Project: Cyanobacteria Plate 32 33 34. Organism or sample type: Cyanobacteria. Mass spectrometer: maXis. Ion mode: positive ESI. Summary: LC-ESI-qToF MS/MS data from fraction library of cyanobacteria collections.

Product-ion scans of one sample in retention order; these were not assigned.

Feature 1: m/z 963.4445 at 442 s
107.0474;51 135.0804;759 136.0859;62 173.0945;151 191.1039;73 209.1178;718 210.1219;109 227.0831;999
228.0854;152 229.0800;344 230.0845;55 267.1414;50 325.1788;315 326.1811;74 483.2640;49 483.3294;128
493.2582;850 494.2588;270 495.2605;65 511.2241;414 512.2268;96 513.2206;119 777.4028;124 778.4031;174
779.4010;57 795.3600;229 796.3651;102 797.3584;117

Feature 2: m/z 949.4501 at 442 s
135.0812;251 173.0962;96 174.0999;75 191.1072;160 192.1101;84 193.1203;67 209.1179;165 227.0833;114
229.0801;54 325.1764;78 326.1803;53 373.1352;42 475.2443;79 483.2060;58 493.2558;185 494.2600;121
495.2578;38 511.2218;69 609.3206;55 742.3777;51 760.3978;72 945.5059;103 946.4960;62 949.4472;999

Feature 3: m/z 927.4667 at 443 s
107.0505;76 135.0799;999 136.0827;83 145.0663;57 173.0960;958 174.0988;111 191.1070;984 192.1098;143
209.1167;779 210.1201;85 325.1800;254 326.1830;121 445.2576;46 457.2378;103 475.2490;389 476.2497;116
477.2600;50 493.2596;673 494.2620;257 495.2697;63 609.3190;68 741.3820;107 742.3797;81 759.3854;194
760.3904;109 777.3990;150 778.4049;58 779.4034;53

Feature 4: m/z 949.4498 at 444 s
135.0814;169 136.0820;69 173.0964;157 174.1003;77 191.1067;425 192.1102;196 209.1151;262 227.0786;63
285.1438;60 326.1844;68 475.2489;145 476.2502;137 493.2564;81 494.2643;59 535.2354;95 609.3098;67
760.3860;61 944.4983;60 945.4936;71 947.4971;128 947.5632;55 949.4487;999

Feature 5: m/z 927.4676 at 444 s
135.0805;796 145.0634;69 147.0794;86 173.0958;841 174.0992;149 191.1063;999 192.1105;133 209.1168;790
210.1198;187 325.1795;291 326.1820;101 403.1909;66 457.2354;85 458.2378;44 475.2468;235 476.2519;96
477.2540;49 493.2584;662 494.2596;295 495.2640;54 741.3829;89 742.3789;66 759.3900;140 760.4091;105
777.4037;91 778.4000;141 779.3926;95 927.4771;44

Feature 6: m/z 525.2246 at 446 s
135.0787;83 147.0441;121 147.0798;81 149.0598;999 150.0650;92 151.0665;123 165.0563;66 180.0948;50
195.1149;54 229.1201;76 241.1206;89 254.1004;96 267.0998;64 269.1152;539 270.1183;154 271.1243;104
389.1736;56 407.1872;115 464.2509;54 522.2676;114 523.2018;69 523.2651;93 525.2274;116

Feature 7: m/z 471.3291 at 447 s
109.1018;55 133.0630;108 206.1033;73 241.1253;52 269.1155;47 471.3278;999

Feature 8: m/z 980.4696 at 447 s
135.0809;515 136.0847;78 173.0937;130 192.1094;72 209.1177;511 210.1232;64 227.0828;999 228.0869;237
229.0788;395 230.0816;88 325.1801;171 326.1832;128 408.1778;94 459.2790;57 493.2577;607 494.2648;207
511.2198;123 512.2263;86 513.2325;68 514.2276;75 518.3306;72 618.3099;90 777.4044;126 778.3918;96
795.3591;80 795.4367;60 797.3706;70 980.4581;257

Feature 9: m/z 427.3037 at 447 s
123.0783;83 251.0473;45 254.1258;70 273.0267;552 274.0294;99 385.1542;695 386.1582;171 387.1641;46
427.3036;999

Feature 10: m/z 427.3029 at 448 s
273.0280;774 274.0328;108 291.0413;60 385.1544;999 386.1583;294 395.2777;78 403.1663;50 427.3018;308

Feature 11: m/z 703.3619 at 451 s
107.0488;97 117.0675;45 135.0805;999 136.0827;108 147.0784;45 161.0603;41 173.0945;189 174.0995;48
191.1054;119 196.1144;199 241.1264;58 251.0405;98 267.1374;87 299.2239;81 325.1838;129 326.1906;47
327.1913;76 337.1048;47 339.2505;83 344.1692;256 419.2218;89 457.2361;59 485.3079;46 609.3116;48
685.2886;53 703.3602;725

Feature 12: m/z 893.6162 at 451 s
241.1188;48 251.0441;47 533.1790;49 889.6675;134 890.6629;83 893.6133;999
